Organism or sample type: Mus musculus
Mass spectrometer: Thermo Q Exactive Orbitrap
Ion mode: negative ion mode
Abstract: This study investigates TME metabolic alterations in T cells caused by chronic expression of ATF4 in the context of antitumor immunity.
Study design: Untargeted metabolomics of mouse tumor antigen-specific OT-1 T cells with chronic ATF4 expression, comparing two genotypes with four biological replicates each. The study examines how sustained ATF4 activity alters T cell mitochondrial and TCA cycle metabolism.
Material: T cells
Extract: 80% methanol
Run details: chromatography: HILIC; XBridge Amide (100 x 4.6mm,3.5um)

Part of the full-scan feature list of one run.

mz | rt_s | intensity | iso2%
436.488 | 406 | 1.1e5 | -
695.336 | 406 | 1.1e5 | -
435.489 | 406 | 1.0e5 | -
127.997 | 406 | 1.0e5 | -
128.075 | 406 | 9.9e4 | -
696.668 | 406 | 9.1e4 | -
208.075 | 406 | 7.7e4 | -
263.080 | 406 | 7.2e4 | -
487.493 | 406 | 6.9e4 | -
519.985 | 406 | 6.4e4 | -
444.656 | 406 | 6.0e4 | -
82.972 | 406 | 5.7e4 | -
261.065 | 406 | 5.6e4 | -
838.014 | 406 | 5.5e4 | -
133.014 | 406 | 5.3e4 | -
162.031 | 406 | 5.2e4 | -
385.482 | 406 | 5.0e4 | -
196.056 | 406 | 5.0e4 | -
552.659 | 406 | 4.9e4 | -
785.008 | 406 | 4.7e4 | -
277.477 | 406 | 4.7e4 | -
300.984 | 406 | 4.6e4 | -
516.658 | 406 | 4.4e4 | -
766.676 | 406 | 4.4e4 | -
276.479 | 406 | 4.3e4 | -
291.209 | 406 | 4.3e4 | -
137.996 | 406 | 4.2e4 | -
279.039 | 406 | 4.1e4 | -
307.974 | 406 | 4.0e4 | -
170.046 | 406 | 4.0e4 | -
168.061 | 406 | 3.9e4 | -
128.045 | 406 | 3.9e4 | -
126.936 | 406 | 3.8e4 | -
406.991 | 406 | 3.6e4 | -
766.009 | 406 | 3.4e4 | -
185.004 | 406 | 3.4e4 | -
184.020 | 406 | 3.4e4 | -
840.010 | 406 | 3.3e4 | -
129.014 | 406 | 3.2e4 | -
596.496 | 406 | 3.2e4 | -
642.333 | 406 | 3.1e4 | -
159.041 | 406 | 3.0e4 | -
103.004 | 406 | 3.0e4 | -
542.494 | 406 | 3.0e4 | -
202.045 | 406 | 2.9e4 | -
597.495 | 406 | 2.8e4 | -
169.045 | 406 | 2.7e4 | -
413.981 | 406 | 2.7e4 | -
263.062 | 406 | 2.0e4 | -
112.999 | 407 | 4.5e5 | -
129.019 | 407 | 2.1e5 | -
198.054 | 407 | 1.3e5 | -
129.032 | 407 | 1.3e5 | -
115.004 | 407 | 1.1e5 | -
186.035 | 407 | 8.0e4 | -
110.985 | 407 | 6.2e4 | -
225.124 | 407 | 6.0e4 | -
132.030 | 407 | 5.9e4 | -
152.012 | 407 | 5.7e4 | -
112.015 | 407 | 5.2e4 | -
129.041 | 407 | 4.4e4 | -
263.117 | 407 | 4.3e4 | -
184.061 | 407 | 4.3e4 | -
302.066 | 407 | 4.1e4 | -
677.003 | 407 | 3.9e4 | -
128.025 | 407 | 3.8e4 | -
210.072 | 407 | 3.1e4 | -
201.032 | 407 | 3.0e4 | -
189.088 | 407 | 2.3e4 | -
112.896 | 409 | 1.4e5 | -
127.996 | 409 | 1.3e5 | -
128.074 | 409 | 1.1e5 | -
152.937 | 409 | 6.1e4 | -
128.052 | 409 | 5.1e4 | -
213.017 | 409 | 4.5e4 | -
112.982 | 409 | 2.4e4 | -
112.986 | 411 | 3.6e5 | -
163.040 | 411 | 1.3e5 | -
206.082 | 411 | 1.1e5 | -
200.093 | 411 | 1.1e5 | -
186.077 | 411 | 9.1e4 | -
144.870 | 411 | 8.6e4 | -
158.046 | 411 | 8.2e4 | -
164.035 | 411 | 8.0e4 | -
146.867 | 411 | 7.6e4 | -
288.778 | 411 | 7.2e4 | -
171.041 | 411 | 6.5e4 | -
776.411 | 411 | 4.6e4 | -
154.934 | 411 | 4.4e4 | -
147.012 | 411 | 3.4e4 | -
128.020 | 411 | 3.4e4 | -
174.056 | 411 | 2.6e4 | -
197.057 | 411 | 2.6e4 | -
136.007 | 411 | 2.2e4 | -
88.004 | 413 | 4.1e5 | -
128.031 | 413 | 2.7e5 | -
227.104 | 413 | 2.6e5 | -
241.119 | 413 | 1.8e5 | -
127.883 | 413 | 1.8e5 | -
211.072 | 413 | 9.3e4 | -
213.088 | 413 | 7.1e4 | -
176.039 | 413 | 6.8e4 | -
159.077 | 413 | 6.1e4 | -
255.135 | 413 | 5.7e4 | -
172.062 | 413 | 4.9e4 | -
128.046 | 413 | 4.6e4 | -
168.914 | 413 | 4.3e4 | -
95.025 | 413 | 4.3e4 | -
173.093 | 413 | 3.5e4 | -
129.061 | 413 | 3.4e4 | -
146.054 | 413 | 2.6e4 | -
214.145 | 413 | 2.6e4 | -
198.088 | 413 | 2.5e4 | -
94.925 | 414 | 2.6e5 | -
225.088 | 414 | 2.1e5 | -
208.934 | 414 | 2.0e5 | -
199.072 | 414 | 1.8e5 | -
160.842 | 414 | 1.5e5 | -
162.839 | 414 | 1.3e5 | -
127.885 | 414 | 1.1e5 | -
130.957 | 414 | 1.1e5 | -
132.886 | 414 | 1.0e5 | -
192.958 | 414 | 8.8e4 | -
210.931 | 414 | 8.4e4 | -
176.981 | 414 | 8.1e4 | -
155.046 | 414 | 6.6e4 | -
129.933 | 414 | 5.4e4 | -
156.030 | 414 | 5.2e4 | -
229.119 | 414 | 4.8e4 | -
159.030 | 414 | 4.3e4 | -
112.004 | 414 | 4.2e4 | -
164.836 | 414 | 3.8e4 | -
151.051 | 414 | 3.4e4 | -
162.056 | 414 | 3.1e4 | -
196.073 | 414 | 2.8e4 | -
154.087 | 414 | 2.6e4 | -
178.978 | 414 | 2.5e4 | -
201.113 | 414 | 2.4e4 | -
69.009 | 414 | 2.2e4 | -
191.093 | 414 | 2.2e4 | -
92.928 | 416 | 4.0e5 | -
92.035 | 416 | 4.0e5 | -
136.892 | 416 | 3.5e5 | -
128.187 | 416 | 2.5e5 | -
151.026 | 416 | 1.5e5 | -
135.895 | 416 | 1.1e5 | -
130.243 | 416 | 1.1e5 | -
220.971 | 416 | 1.0e5 | -
182.834 | 416 | 8.7e4 | -
201.124 | 416 | 8.4e4 | -
184.832 | 416 | 7.6e4 | -
129.930 | 416 | 5.0e4 | -
96.922 | 416 | 4.9e4 | -
168.858 | 416 | 4.4e4 | -
188.093 | 416 | 4.2e4 | -
116.203 | 416 | 4.0e4 | -
166.861 | 416 | 3.9e4 | -
137.892 | 416 | 3.8e4 | -
129.210 | 416 | 3.6e4 | -
127.732 | 416 | 2.8e4 | -
87.045 | 416 | 2.7e4 | -
102.056 | 416 | 2.6e4 | -
157.037 | 418 | 3.8e5 | -
132.012 | 418 | 2.3e5 | -
139.984 | 418 | 2.0e5 | -
193.013 | 418 | 5.8e4 | -
155.911 | 418 | 4.9e4 | -
132.900 | 418 | 4.6e4 | -
174.077 | 418 | 4.1e4 | -
115.051 | 418 | 3.1e4 | -
121.039 | 418 | 2.9e4 | -
112.023 | 418 | 2.7e4 | -
163.015 | 418 | 1.8e4 | -
147.066 | 419 | 2.8e5 | -
139.015 | 419 | 5.6e4 | -
215.129 | 419 | 5.2e4 | -
258.764 | 419 | 5.2e4 | -
242.790 | 419 | 4.3e4 | -
173.004 | 421 | 1.4e5 | -
110.976 | 421 | 1.0e5 | -
247.013 | 421 | 7.7e4 | -
114.024 | 421 | 7.0e4 | -
157.027 | 421 | 4.9e4 | -
213.004 | 421 | 4.6e4 | -
777.408 | 421 | 4.5e4 | -
175.001 | 421 | 4.5e4 | -
134.031 | 421 | 4.5e4 | -
222.968 | 421 | 4.5e4 | -
318.720 | 421 | 4.1e4 | -
132.954 | 421 | 4.0e4 | -
168.836 | 421 | 3.4e4 | -
332.697 | 421 | 3.0e4 | -
164.954 | 423 | 2.7e5 | -
71.014 | 423 | 2.1e5 | -
115.021 | 423 | 2.1e5 | -
135.027 | 423 | 1.8e5 | -
218.067 | 423 | 1.6e5 | -
148.980 | 423 | 1.5e5 | -
155.010 | 423 | 1.3e5 | -
92.975 | 423 | 8.9e4 | -
